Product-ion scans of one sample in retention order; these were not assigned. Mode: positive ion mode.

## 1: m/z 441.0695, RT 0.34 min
390.963   100
163.114   67
323.211   67
358.971   67
379.755   67
123.098   33
123.955   33
129.038   33
130.874   33
135.979   33
137.895   33
138.844   33
140.012   33
142.877   33
145.932   33
157.207   33
159.011   33
168.195   33
176.891   33
177.190   33
185.114   33
197.032   33

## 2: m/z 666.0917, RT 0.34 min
666.088   100
514.075   19
509.047   8
389.008   7
357.019   4
373.018   4
375.029   4
494.050   4
501.087   4
649.100   4
516.081   3
156.055   2
170.840   2
233.072   2
258.103   2
274.247   2
353.755   2
382.024   2
391.011   2
487.574   2
500.072   2
510.065   2

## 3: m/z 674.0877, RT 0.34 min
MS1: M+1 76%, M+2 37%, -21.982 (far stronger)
666.096   100
674.095   67
124.912   33
224.114   33
262.925   33
336.050   33
500.066   33
535.360   33
141.135   17
153.985   17
162.934   17
172.139   17
181.045   17
187.126   17
194.226   17
223.881   17
225.028   17
243.285   17
254.931   17
259.242   17
299.056   17
307.211   17

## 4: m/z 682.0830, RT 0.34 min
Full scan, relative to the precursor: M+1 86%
517.062   100
665.483   80
510.078   60
132.058   40
233.183   40
525.079   40
530.092   40
591.136   40
608.421   40
609.416   40
665.131   40
197.215   20
201.024   20
216.966   20
219.203   20
245.920   20
252.724   20
254.209   20
258.015   20
265.282   20
267.868   20
269.294   20

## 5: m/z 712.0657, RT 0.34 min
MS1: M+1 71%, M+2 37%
335.018   100
415.227   100
605.218   100
682.139   100
694.698   100
171.944   50
175.024   50
180.866   50
186.987   50
197.159   50
200.166   50
216.203   50
218.860   50
220.965   50
263.009   50
268.315   50
268.999   50
282.893   50
284.970   50
292.348   50
304.952   50
320.997   50

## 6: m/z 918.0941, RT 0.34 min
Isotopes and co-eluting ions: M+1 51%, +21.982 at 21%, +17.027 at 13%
668.096   100
516.078   9
367.173   6
511.033   6
551.712   6
818.288   6
836.093   6
192.011   3
209.067   3
219.755   3
225.003   3
230.199   3
237.781   3
244.991   3
255.028   3
257.180   3
265.910   3
271.079   3
272.934   3
298.723   3
300.221   3
309.756   3

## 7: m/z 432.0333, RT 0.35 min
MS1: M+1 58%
390.971   100
205.959   50
225.121   50
225.937   50
257.282   50
287.701   50
298.850   50
315.766   50
347.142   50
358.045   50
399.689   50
420.995   50
276.925   43
278.757   43
279.236   43
279.760   43
280.004   43
281.844   43
282.214   43
285.954   43
287.108   43
289.303   43

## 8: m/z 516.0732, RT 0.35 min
143.021   100
516.069   100
89.006   67
144.023   67
55.019   33
127.940   33
147.899   33
155.930   33
161.029   33
181.157   33
219.774   33
258.249   33
291.131   33
294.893   33
312.379   33
391.000   33
399.047   33
493.815   33
504.279   33
378.732   29
378.961   29
380.254   29

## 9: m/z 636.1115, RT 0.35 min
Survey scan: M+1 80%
636.118   100
53.053   20
102.046   20
120.114   20
143.900   20
186.953   20
233.100   20
249.088   20
282.043   20
291.222   20
292.881   20
318.366   20
322.873   20
350.932   20
406.173   20
411.661   20
418.866   20
430.984   20
457.898   20
516.072   20
529.435   20
546.581   20

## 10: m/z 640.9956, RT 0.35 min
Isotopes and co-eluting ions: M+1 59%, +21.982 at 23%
546.269   100
69.950   50
183.990   50
184.942   50
208.907   50
229.022   50
259.260   50
264.982   50
265.981   50
296.945   50
339.757   50
340.307   50
447.415   50
463.064   50
476.331   50
496.057   50
496.887   50
525.211   50
551.646   50
561.406   50
571.222   50
578.528   50

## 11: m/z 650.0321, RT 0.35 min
609.017   100
640.994   100
391.003   67
485.085   67
633.105   67
117.077   33
138.827   33
151.837   33
192.206   33
241.019   33
289.911   33
298.957   33
303.711   33
305.011   33
333.854   33
338.045   33
338.693   33
343.003   33
346.379   33
379.922   33
383.002   33
401.792   33

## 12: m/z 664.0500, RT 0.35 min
608.442   100
552.359   32
607.409   32
87.048   22
495.275   22
551.339   22
655.021   22
131.842   11
138.865   11
169.153   11
190.833   11
239.960   11
247.052   11
255.870   11
257.034   11
275.722   11
277.070   11
291.150   11
323.244   11
325.271   11
329.309   11
348.173   11

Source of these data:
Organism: Homo sapiens
Mass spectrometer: ABI Sciex 6600 TripleTOF
Preparation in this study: Cells extracted with acetonitrile:methanol:water 2:2:1 with labeled internal standards, homogenized, sonicated, dried, reconstituted in 50% acetonitrile; HILIC (BEH Amide) UPLC with TripleTOF 6600 IDA, positive mode.
Genotype: YEATS9 knockdown
Material: breast cancer cells
Strain: MCF-7
This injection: sample source: MCF-7 cell
Data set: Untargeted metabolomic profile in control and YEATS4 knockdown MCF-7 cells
